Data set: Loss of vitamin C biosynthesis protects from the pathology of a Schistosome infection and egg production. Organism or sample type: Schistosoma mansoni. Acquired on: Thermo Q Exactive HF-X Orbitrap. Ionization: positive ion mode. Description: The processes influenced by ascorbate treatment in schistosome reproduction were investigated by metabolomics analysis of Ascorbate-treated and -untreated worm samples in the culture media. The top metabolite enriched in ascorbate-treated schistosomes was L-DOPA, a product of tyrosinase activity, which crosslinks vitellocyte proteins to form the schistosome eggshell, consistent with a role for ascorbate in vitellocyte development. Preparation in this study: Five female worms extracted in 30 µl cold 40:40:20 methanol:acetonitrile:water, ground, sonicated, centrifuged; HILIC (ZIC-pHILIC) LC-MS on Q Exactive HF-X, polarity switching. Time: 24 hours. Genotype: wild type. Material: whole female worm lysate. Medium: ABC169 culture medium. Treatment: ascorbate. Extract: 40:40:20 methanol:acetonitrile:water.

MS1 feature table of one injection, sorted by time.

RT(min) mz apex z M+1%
9.44 198.123 6.5e4 - -
9.44 950.596 5.7e4 - -
9.44 194.102 5.6e4 - -
9.44 432.279 4.4e4 - -
9.44 362.155 4.4e4 - -
9.44 1005.969 4.4e4 - -
9.46 93.045 1.5e5 - -
9.46 156.041 1.1e5 - -
9.46 189.073 1.0e5 - -
9.46 156.083 8.7e4 - -
9.46 118.093 3.9e4 - -
9.48 1013.315 1.8e5 - -
9.48 376.170 1.7e5 - -
9.48 616.254 1.3e5 - -
9.48 156.040 1.2e5 - -
9.48 144.927 1.0e5 - -
9.48 91.058 7.5e4 - -
9.48 143.081 7.2e4 - -
9.48 471.217 5.6e4 - -
9.48 420.317 4.4e4 - -
9.50 212.089 1.9e5 - -
9.50 193.002 4.9e4 - -
9.50 141.065 4.2e4 - -
9.52 353.205 1.1e5 - -
9.52 950.931 9.1e4 - -
9.52 178.992 7.4e4 - -
9.52 403.179 4.8e4 - -
9.54 250.050 8.6e5 - -
9.54 374.155 4.9e5 1 19
9.54 257.149 8.8e4 - -
9.54 182.081 8.1e4 - -
9.54 424.001 7.2e4 - -
9.54 198.076 7.1e4 - -
9.54 346.046 5.2e4 - -
9.54 1029.288 5.1e4 - -
9.54 663.451 5.0e4 - -
9.56 875.510 8.5e4 - -
9.56 112.075 6.2e4 - -
9.58 386.046 7.5e5 - -
9.58 963.264 9.2e4 - -
9.58 1014.318 7.4e4 - -
9.58 360.995 7.0e4 - -
9.58 404.175 5.9e4 - -
9.60 320.974 2.5e5 - -
9.60 111.074 1.5e5 - -
9.60 118.110 1.0e5 - -
9.60 121.064 6.9e4 - -
9.60 87.044 5.7e4 - -
9.60 178.035 4.6e4 - -
9.62 212.089 1.9e5 - -
9.62 230.139 1.9e5 - -
9.62 201.983 1.7e5 - -
9.62 422.034 1.6e5 - -
9.62 727.122 1.2e5 - -
9.62 292.636 8.4e4 - -
9.62 354.284 7.3e4 - -
9.62 576.081 6.9e4 - -
9.64 207.005 1.5e6 - -
9.64 405.008 9.3e5 1 12
9.64 538.125 7.0e5 1 22
9.64 243.026 6.7e5 - -
9.64 109.028 4.9e5 - -
9.64 140.010 4.6e5 - -
9.64 124.087 3.7e5 - -
9.64 402.019 2.5e5 - -
9.64 584.087 1.8e5 1 25
9.64 156.112 1.4e5 - -
9.64 426.990 1.3e5 - -
9.64 408.027 1.1e5 - -
9.64 624.093 9.7e4 - -
9.64 611.023 7.5e4 - -
9.64 260.052 7.1e4 - -
9.64 668.056 5.9e4 - -
9.64 356.144 5.7e4 - -
9.64 126.091 5.2e4 - -
9.64 783.570 5.1e4 - -
9.64 360.139 5.1e4 - -
9.64 140.994 4.2e4 - -
9.66 278.063 1.3e6 1 6
9.66 261.036 7.7e5 - -
9.66 521.064 1.9e5 - -
9.66 584.264 1.4e5 - -
9.66 589.042 1.2e5 - -
9.66 565.028 1.2e5 - -
9.66 100.112 1.1e5 - -
9.66 148.096 9.7e4 - -
9.66 199.107 8.2e4 - -
9.66 72.044 7.7e4 - -
9.66 168.068 7.0e4 - -
9.66 128.081 5.9e4 - -
9.66 239.148 5.6e4 - -
9.66 216.122 4.8e4 - -
9.66 836.614 4.7e4 - -
9.66 83.048 4.6e4 - -
9.67 298.992 4.3e5 - -
9.67 560.107 1.3e5 - -
9.67 128.042 1.3e5 - -
9.67 543.047 9.4e4 - -
9.67 150.112 8.8e4 - -
9.67 87.055 7.4e4 - -
9.67 336.948 6.2e4 - -
9.67 228.231 4.9e4 - -
9.67 388.253 3.4e4 - -
9.69 305.000 3.2e5 - -
9.69 382.044 5.7e4 - -
9.71 123.084 2.2e5 - -
9.71 157.073 1.4e5 - -
9.71 465.142 5.7e4 - -
9.71 544.233 5.3e4 - -
9.73 356.057 6.6e4 - -
9.73 123.080 6.4e4 - -
9.73 348.139 6.0e4 - -
9.73 158.153 5.9e4 - -
9.73 154.044 5.5e4 - -
9.73 634.450 4.5e4 - -
9.73 94.929 4.2e4 - -
9.73 198.076 3.7e4 - -
9.75 156.073 1.4e5 - -
9.75 272.017 8.0e4 - -
9.77 170.094 1.3e5 - -
9.77 300.201 6.6e4 - -
9.79 70.066 8.2e4 - -
9.79 738.180 7.5e4 - -
9.79 112.075 5.5e4 - -
9.81 277.102 2.2e5 - -
9.81 185.092 6.7e4 - -
9.83 270.147 1.6e5 - -
9.83 373.227 1.4e5 - -
9.83 310.200 1.4e5 - -
9.83 235.080 7.5e4 - -
9.83 190.049 7.2e4 - -
9.83 74.061 7.2e4 - -
9.83 310.086 6.8e4 - -
9.83 450.017 5.1e4 - -
9.83 165.065 3.7e4 - -
9.85 627.947 1.4e5 - -
9.85 567.940 1.1e5 - -
9.85 213.142 9.1e4 - -
9.85 105.074 8.5e4 - -
9.85 215.094 8.0e4 - -
9.85 118.065 7.8e4 - -
9.85 399.111 7.6e4 - -
9.85 671.911 7.5e4 - -
9.85 649.930 7.5e4 - -
9.85 573.948 6.6e4 - -
9.85 569.925 6.2e4 - -
9.85 91.058 4.2e4 - -
9.87 383.216 1.4e5 - -
9.87 320.108 9.9e4 - -
9.89 950.928 1.3e5 - -
9.89 200.128 7.6e4 - -
9.89 127.050 7.4e4 - -
9.91 551.953 1.0e6 1 19
9.91 567.927 3.2e5 1 24
9.91 627.199 2.8e5 1 24
9.91 586.975 2.8e5 - -
9.91 140.002 2.5e5 - -
9.91 551.966 2.2e5 - -
9.91 589.908 1.8e5 - -
9.91 183.061 1.7e5 - -
9.91 199.039 1.4e5 - -
9.91 204.995 1.2e5 - -
9.91 573.934 1.2e5 - -
9.91 546.997 1.2e5 - -
9.91 950.824 1.0e5 - -
9.91 481.105 8.4e4 - -
9.91 633.956 7.4e4 - -
9.91 269.107 6.7e4 - -
9.91 698.253 6.5e4 - -
9.91 503.375 4.3e4 - -
9.92 181.028 1.8e6 1 6
9.92 529.982 1.0e6 - -
9.92 545.957 4.3e5 - -
9.92 263.087 3.3e5 - -
9.92 377.129 3.1e5 - -
9.92 212.089 2.8e5 - -
9.92 589.007 2.6e5 1 35
9.92 1036.967 2.0e5 - -
9.92 1014.997 2.0e5 - -
9.92 206.077 1.7e5 - -
9.92 212.039 1.6e5 - -
9.92 410.025 1.1e5 - -
9.92 628.001 8.0e4 - -
9.92 507.789 7.8e4 - -
9.92 75.100 7.7e4 - -
9.92 209.153 7.1e4 - -
9.92 508.218 6.9e4 - -
9.92 400.243 6.0e4 - -
9.92 134.044 5.8e4 - -
9.94 165.050 1.9e6 1 4
9.94 212.139 7.8e5 - -
9.94 293.097 2.8e5 - -
9.94 214.098 1.3e5 - -
9.94 365.206 1.2e5 - -
9.94 525.028 9.6e4 - -
9.94 127.123 9.0e4 - -
9.94 154.005 8.3e4 - -
9.94 563.922 7.5e4 - -
9.94 126.999 7.2e4 - -
9.94 148.039 7.0e4 - -
9.94 168.068 6.0e4 - -
9.94 591.980 5.8e4 - -
9.94 252.048 5.1e4 - -
9.94 208.990 4.8e4 - -
9.94 663.450 4.1e4 - -
9.94 547.402 3.6e4 - -
9.96 175.144 6.2e5 1 16
9.96 212.089 2.4e5 - -
9.96 222.054 2.0e5 - -
9.96 166.051 1.3e5 - -
9.96 89.079 1.1e5 - -
9.96 423.181 7.0e4 - -
9.96 148.096 6.3e4 - -
9.96 340.080 4.5e4 - -
9.98 745.083 9.6e4 - -
9.98 121.065 7.8e4 - -
9.98 139.050 7.1e4 - -
9.98 251.054 6.6e4 - -
9.98 546.960 5.4e4 - -
9.98 212.078 5.3e4 - -
9.98 547.957 4.5e4 - -
10.00 212.153 1.8e5 - -
10.00 126.102 1.4e5 - -
10.00 669.077 1.3e5 - -
10.00 167.081 1.1e5 - -
10.00 120.081 8.7e4 - -
10.00 400.146 7.9e4 - -
10.00 155.081 7.6e4 - -
10.00 300.472 4.9e4 - -
10.02 309.165 4.7e5 - -
10.02 156.073 1.2e5 - -
10.02 195.977 1.1e5 - -
10.02 306.092 9.8e4 - -
10.02 211.107 7.7e4 - -
10.04 249.071 6.4e5 1 12
10.04 120.065 2.9e5 - -
10.04 744.080 2.8e5 - -
10.04 81.070 6.6e4 - -
10.06 613.157 8.3e5 1 30
10.06 95.085 1.0e5 - -
10.06 195.122 8.7e4 - -
10.06 156.087 4.0e4 - -
10.08 405.008 5.6e5 - -
10.08 124.087 3.4e5 - -
10.08 426.990 2.0e5 - -
10.08 156.080 1.6e5 - -
10.08 635.138 1.6e5 - -
10.08 271.053 7.9e4 - -
10.08 448.972 7.1e4 - -
10.08 671.072 6.1e4 - -
10.08 87.055 5.6e4 - -
10.08 403.179 5.5e4 - -
10.08 198.123 5.3e4 - -
10.08 206.066 4.5e4 - -
10.08 160.096 4.5e4 - -
10.10 422.034 3.7e5 - -
10.10 307.082 8.2e4 - -
10.10 442.964 8.2e4 - -
10.10 82.065 6.3e4 - -
10.10 154.044 5.8e4 - -
10.10 155.154 4.3e4 - -
10.12 113.090 7.6e4 - -
10.12 145.097 7.3e4 - -
10.12 331.044 6.9e4 - -
10.12 158.922 6.6e4 - -
10.12 180.903 4.3e4 - -
10.12 540.329 3.7e4 - -
10.12 518.316 3.6e4 - -
10.14 128.953 2.5e5 - -
10.14 556.136 1.9e5 - -
10.14 471.217 1.6e5 - -
10.14 363.114 9.9e4 - -
10.14 297.082 7.4e4 - -
10.14 94.929 7.4e4 - -
10.14 136.087 6.8e4 - -
10.14 164.929 5.8e4 - -
10.14 159.076 5.4e4 - -
10.14 142.086 4.3e4 - -
10.16 156.081 1.6e5 - -
10.16 160.901 1.4e5 - -
10.16 190.107 7.5e4 - -
10.16 310.168 7.2e4 - -
10.16 344.227 6.7e4 - -
10.16 547.402 5.5e4 - -
10.16 120.090 3.7e4 - -
10.17 144.927 2.0e5 - -
10.17 142.948 1.0e5 - -
10.17 129.102 6.9e4 - -
10.17 272.017 6.8e4 - -
10.17 675.280 6.2e4 - -
10.17 238.037 5.3e4 - -
10.17 165.065 3.8e4 - -
10.19 444.030 7.7e5 - -
10.19 109.101 7.3e4 - -
10.19 338.883 6.2e4 - -
10.19 209.153 6.1e4 - -
10.19 186.076 4.7e4 - -
10.21 156.073 1.6e5 - -
10.21 78.956 1.3e5 - -
10.21 466.012 1.2e5 - -
10.21 230.963 7.1e4 - -
10.21 128.082 6.4e4 - -
10.23 112.087 1.7e6 - -
10.23 404.024 4.3e5 1 12
10.23 206.151 2.6e5 2 30
10.23 590.088 2.4e5 - -
10.23 156.073 1.4e5 - -
10.23 152.056 1.1e5 - -
10.23 426.006 9.5e4 - -
10.23 225.409 9.0e4 - -
10.23 156.082 8.9e4 - -
10.23 267.128 7.4e4 - -
10.23 481.987 5.4e4 - -
10.23 821.049 4.3e4 - -
10.25 744.950 1.2e5 - -
10.25 82.052 1.1e5 - -
10.25 445.033 9.1e4 - -
10.25 122.106 5.1e4 - -
10.25 123.080 4.1e4 - -
10.27 499.115 7.9e4 - -
10.29 315.079 6.5e5 - -
10.29 92.070 1.2e5 - -
10.31 818.948 1.8e5 - -
10.31 744.769 1.5e5 - -
10.31 819.245 1.4e5 - -
10.31 744.494 1.1e5 - -
10.31 365.206 1.0e5 - -
10.31 213.093 8.1e4 - -
10.31 236.149 7.7e4 - -
10.31 136.075 7.6e4 - -
10.31 330.072 6.6e4 - -
10.31 295.093 6.3e4 - -
10.31 140.107 4.7e4 - -
10.31 382.044 4.5e4 - -
10.33 398.810 1.6e5 - -
10.33 118.111 1.1e5 - -
10.33 442.145 7.1e4 - -
10.33 388.126 5.2e4 - -
10.33 119.126 4.5e4 - -
10.35 228.195 1.5e5 - -
10.35 168.068 7.3e4 - -
10.35 87.044 5.4e4 - -
10.35 242.174 5.3e4 - -
10.35 97.028 4.8e4 - -
10.37 208.982 4.8e5 - -
10.37 259.092 4.1e5 - -
10.37 212.100 3.6e5 - -
10.37 183.965 1.7e5 - -
10.37 744.857 1.2e5 - -
10.37 164.128 8.2e4 - -
10.37 328.930 8.1e4 - -
10.37 81.070 6.1e4 - -
10.37 230.247 5.6e4 - -
10.37 212.113 5.5e4 - -
10.37 149.070 4.6e4 - -
10.37 164.091 4.0e4 - -
10.37 199.107 4.0e4 - -
10.37 142.086 3.7e4 - -
10.39 277.102 1.1e6 1 12
10.39 98.984 2.5e5 - -
10.39 174.886 2.0e5 - -
10.39 257.932 1.8e5 - -
10.39 140.994 1.7e5 - -
10.39 414.783 1.2e5 - -
10.39 299.084 8.4e4 - -
10.39 224.955 7.4e4 - -
10.39 241.081 6.7e4 - -
10.39 151.096 6.4e4 - -
10.39 204.086 5.3e4 - -
10.39 118.094 4.5e4 - -
10.39 118.078 4.2e4 - -
10.41 187.000 9.1e5 - -
10.41 142.938 8.1e5 - -
10.41 158.912 6.8e5 - -
10.41 204.026 2.0e5 - -
10.41 455.841 1.1e5 - -
10.41 230.995 8.9e4 - -
10.41 909.825 7.1e4 - -
10.41 627.936 6.5e4 - -
10.41 476.771 5.7e4 - -
10.41 236.889 5.6e4 - -
10.41 344.904 5.2e4 - -
10.41 140.010 5.0e4 - -
10.41 268.950 4.9e4 - -
10.41 127.050 4.4e4 - -
10.41 813.348 4.2e4 - -
10.41 123.030 2.8e4 - -
10.42 248.021 2.6e5 - -
10.42 133.027 2.4e5 - -
10.42 252.976 1.7e5 - -
10.42 450.886 1.5e5 - -
10.42 186.076 5.4e4 - -
10.42 144.023 4.4e4 - -
10.42 185.050 4.0e4 - -
10.44 212.089 2.2e5 - -
10.44 273.905 9.2e4 - -
10.44 128.107 3.8e4 - -
10.46 212.101 2.5e5 - -
10.46 137.065 8.2e4 - -
10.46 148.096 7.8e4 - -
